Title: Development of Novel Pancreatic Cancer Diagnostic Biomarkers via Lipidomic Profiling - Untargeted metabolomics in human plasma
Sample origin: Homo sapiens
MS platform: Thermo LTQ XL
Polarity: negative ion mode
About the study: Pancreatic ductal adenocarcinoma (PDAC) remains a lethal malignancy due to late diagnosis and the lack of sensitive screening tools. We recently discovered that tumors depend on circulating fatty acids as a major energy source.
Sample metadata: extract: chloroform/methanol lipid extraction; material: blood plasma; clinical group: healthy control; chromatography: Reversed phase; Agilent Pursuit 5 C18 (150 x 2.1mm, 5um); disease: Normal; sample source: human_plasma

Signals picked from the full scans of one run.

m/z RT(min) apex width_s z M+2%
581.523 7.51 3.9e4 5 - -
157.011 7.51 3.5e4 7 - -
343.993 7.51 2.4e4 8 - -
154.974 7.52 1.4e5 12 - -
248.959 7.52 3.7e4 4 - -
110.984 7.53 5.1e4 15 - -
128.974 7.53 4.8e4 8 - -
102.975 7.53 2.3e4 3 - -
192.972 7.54 2.1e4 3 - -
218.971 7.55 2.3e4 7 - -
812.576 7.57 3.1e4 6 1 -
816.571 7.61 1.3e4 6 - -
775.592 7.65 6.5e4 7 1 -
250.144 7.65 1.1e4 46 - -
838.591 7.65 9.6e3 5 - -
115.157 7.65 6.9e3 7 - -
778.556 7.69 1.6e4 8 1 -
878.587 7.72 2.4e4 9 1 -
91.004 7.77 6.8e3 12 - -
748.525 7.77 6.7e3 6 - -
790.535 7.79 6.6e3 7 - -
804.572 7.82 9.0e4 12 1 12
115.153 7.93 6.5e3 8 - -
766.535 7.96 1.2e4 8 - -
854.587 7.98 5.8e4 9 1 16
172.966 8.00 6.9e3 7 - -
112.985 8.01 1.7e5 13 - -
343.993 8.01 6.3e3 15 - -
218.971 8.03 8.4e3 10 - -
102.975 8.11 4.6e4 12 - -
830.586 8.16 9.0e4 18 1 14
742.535 8.16 7.1e3 6 - -
774.540 8.25 1.9e4 8 1 -
157.011 8.33 1.3e4 9 - -
248.959 8.34 6.8e4 8 - -
316.946 8.34 2.3e4 7 - -
750.540 8.42 5.3e4 9 1 -
856.603 8.55 5.0e4 14 1 -
157.011 8.66 2.6e4 14 - -
102.957 8.66 1.7e4 11 - -
343.993 8.66 1.5e4 47 - -
113.989 8.66 1.3e4 25 - -
248.959 8.69 1.3e5 13 - -
180.972 8.69 1.1e5 16 - -
316.946 8.69 4.9e4 12 - -
726.540 8.69 2.0e4 9 - -
384.933 8.69 1.5e4 9 - -
174.955 8.69 1.2e4 12 - -
840.608 8.76 1.4e4 7 - -
803.624 8.84 7.1e4 11 1 12
871.611 8.84 9.6e3 6 - -
829.640 8.92 3.2e4 24 1 -
806.587 8.97 1.1e4 5 - -
110.984 9.03 6.1e4 24 - -
128.974 9.03 5.1e4 13 - -
218.971 9.03 2.3e4 66 - -
172.966 9.03 1.6e4 64 - -
250.143 9.03 1.3e4 13 - -
118.992 9.03 1.0e4 20 - -
832.602 9.05 5.1e4 15 1 -
855.656 9.19 4.3e4 16 1 -
638.570 9.29 1.4e4 9 - -
112.985 9.38 8.3e5 66 - -
157.011 9.38 3.7e4 5 - -
129.975 9.38 2.0e4 10 - -
162.982 9.38 1.9e4 11 - -
238.930 9.38 1.6e4 17 - -
343.993 9.38 1.5e4 27 - -
452.921 9.43 1.4e4 10 - -
858.618 9.43 1.3e4 7 - -
690.600 9.54 1.1e4 6 - -
817.639 9.60 3.6e4 13 1 -
844.659 9.64 1.0e4 5 - -
343.993 9.70 1.0e4 19 - -
828.652 9.75 1.1e4 4 - -
843.656 9.85 3.1e4 16 - -
844.659 9.90 1.6e4 11 - -
113.989 9.96 1.9e4 65 - -
248.959 10.07 2.6e5 40 1 -
180.972 10.07 2.0e5 63 - -
316.946 10.07 1.3e5 38 - -
238.931 10.07 2.1e4 21 - -
174.955 10.10 2.0e4 40 - -
242.942 10.10 1.0e4 10 - -
384.933 10.12 5.2e4 23 - -
306.918 10.12 1.4e4 17 - -
452.921 10.17 1.8e4 19 - -
102.957 10.20 3.3e4 34 - -
343.993 10.20 9.2e3 8 - -
831.654 10.35 5.6e4 18 1 -
115.168 10.35 7.6e3 10 - -
110.984 10.42 4.4e4 20 - -
102.975 10.42 9.7e3 6 - -
857.670 10.47 6.3e4 33 1 16
118.992 10.51 8.8e3 12 - -
162.982 10.74 1.9e4 50 - -
172.966 10.74 1.5e4 31 - -
666.600 10.91 4.1e4 13 1 -
692.616 10.91 3.1e4 13 1 -
170.944 11.05 1.1e4 8 - -
